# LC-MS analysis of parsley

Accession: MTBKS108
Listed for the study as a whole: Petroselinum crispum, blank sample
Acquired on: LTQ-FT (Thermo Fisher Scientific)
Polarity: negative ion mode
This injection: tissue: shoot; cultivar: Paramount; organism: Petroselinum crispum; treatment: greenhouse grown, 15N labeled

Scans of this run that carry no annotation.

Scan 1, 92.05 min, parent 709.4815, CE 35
strong (>30%): 279.251
medium (5-30%): 280.257 447.289
weak (<5%): 448.379 664.078

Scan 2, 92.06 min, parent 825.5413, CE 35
strong (>30%): 765.425

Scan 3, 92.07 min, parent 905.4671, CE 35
strong (>30%): 869.168
medium (5-30%): 591.205 397.165 379.041 657.039 675.321 609.190 361.311
weak (<5%): 887.814 845.868

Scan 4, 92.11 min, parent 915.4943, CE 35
strong (>30%): 512.859 874.329 869.916 655.159 784.909 660.496 493.552
medium (5-30%): 579.207 480.456 880.300

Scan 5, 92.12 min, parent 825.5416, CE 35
strong (>30%): 765.397

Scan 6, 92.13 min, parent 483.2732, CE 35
strong (>30%): 255.257
medium (5-30%): 465.428 152.980
weak (<5%): 391.343 227.098

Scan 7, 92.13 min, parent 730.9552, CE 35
strong (>30%): 281.083 530.851 685.375 563.191 713.565 481.122 712.404 385.402 660.886
medium (5-30%): 469.199

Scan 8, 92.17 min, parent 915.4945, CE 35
strong (>30%): 827.224 753.248 812.341 349.275 873.393 295.157 679.376 910.134 771.415
medium (5-30%): 788.016

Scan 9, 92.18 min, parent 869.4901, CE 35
strong (>30%): 592.320 398.070 593.204 611.208 397.082 659.101 380.044 277.310
medium (5-30%): 677.140 379.333

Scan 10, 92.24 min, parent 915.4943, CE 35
strong (>30%): 849.583 598.989 873.397 795.670 583.298 742.173 311.194 785.407 888.207 528.452

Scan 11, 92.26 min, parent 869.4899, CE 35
strong (>30%): 825.523 592.283 611.154 380.465 659.165 677.326 397.243 593.288 658.304 399.298

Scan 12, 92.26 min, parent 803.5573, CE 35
strong (>30%): 743.505
medium (5-30%): 742.809
